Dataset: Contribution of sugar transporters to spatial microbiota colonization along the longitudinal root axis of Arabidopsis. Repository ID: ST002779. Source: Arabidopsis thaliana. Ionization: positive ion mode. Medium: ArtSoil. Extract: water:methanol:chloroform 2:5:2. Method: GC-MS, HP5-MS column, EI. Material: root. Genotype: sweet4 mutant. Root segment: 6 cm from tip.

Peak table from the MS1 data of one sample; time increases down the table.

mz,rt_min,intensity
170.0,13.26,2.5e3
255.1,13.26,2.4e3
99.0,13.26,2.4e3
112.0,13.26,2.3e3
260.0,13.26,2.1e3
246.1,13.26,2.1e3
288.1,13.26,1.8e3
141.0,13.26,1.8e3
331.2,13.26,1.8e3
116.0,13.26,9.7e3
100.0,13.26,9.2e3
221.0,13.26,7.7e3
422.2,13.26,7.1e3
291.1,13.26,6.0e3
160.0,13.26,4.5e3
419.2,13.26,3.6e3
163.0,13.26,3.4e3
159.0,13.26,2.8e3
395.1,13.26,2.7e3
140.0,13.26,2.7e3
154.0,13.26,8.9e3
89.0,13.26,8.3e3
143.0,13.26,5.5e3
142.0,13.26,3.9e3
161.0,13.26,3.5e3
87.0,13.26,3.2e3
144.0,13.26,2.9e3
88.0,13.26,2.7e3
98.0,13.26,1.9e3
102.0,13.27,1.1e4
153.0,13.27,4.1e3
93.0,13.27,4.0e3
63.0,13.27,3.5e3
90.0,13.27,2.6e3
185.1,13.27,4.2e3
91.0,13.27,3.9e3
174.1,13.28,1.2e4
241.0,13.28,2.5e3
257.1,13.31,2.4e3
271.2,13.37,2.0e3
295.0,13.38,4.2e3
305.1,13.40,1.9e3
205.1,13.42,1.2e4
217.1,13.42,1.0e4
319.1,13.42,2.1e3
101.0,13.42,3.5e3
394.2,13.42,3.3e3
191.0,13.42,2.5e3
333.1,13.42,2.4e3
189.0,13.42,3.4e3
116.0,13.43,9.6e3
161.1,13.43,4.5e3
88.0,13.43,1.9e3
349.1,13.49,2.3e3
243.1,13.51,1.3e4
171.0,13.51,1.2e4
186.1,13.51,4.5e3
307.1,13.52,1.6e4
191.0,13.52,8.9e3
322.1,13.52,4.2e3
117.0,13.52,1.4e4
189.1,13.52,1.1e4
221.1,13.52,8.4e3
305.1,13.52,6.3e3
393.1,13.52,5.9e3
277.1,13.52,4.8e3
190.0,13.52,3.0e3
394.2,13.52,1.6e4
319.1,13.52,1.5e4
306.1,13.52,3.9e3
511.2,13.52,3.6e3
331.1,13.52,3.0e3
421.2,13.52,2.8e3
266.0,13.53,2.7e3
315.1,13.53,1.2e4
370.1,13.53,7.7e3
211.0,13.53,7.4e3
256.0,13.53,5.2e3
341.0,13.53,4.0e3
373.1,13.53,2.8e3
314.1,13.53,2.7e3
389.1,13.53,2.2e3
445.2,13.53,9.0e3
387.1,13.53,4.6e3
241.0,13.53,3.0e3
328.1,13.53,3.0e3
285.0,13.53,2.5e3
225.0,13.54,2.1e3
83.0,13.56,9.5e3
173.1,13.56,8.3e3
183.0,13.56,3.8e3
87.0,13.56,3.0e3
188.1,13.56,1.7e4
132.0,13.56,1.6e4
72.1,13.56,1.3e4
228.1,13.56,1.3e4
216.1,13.56,1.3e4
244.1,13.56,1.3e4
146.1,13.56,1.2e4
101.0,13.56,1.1e4
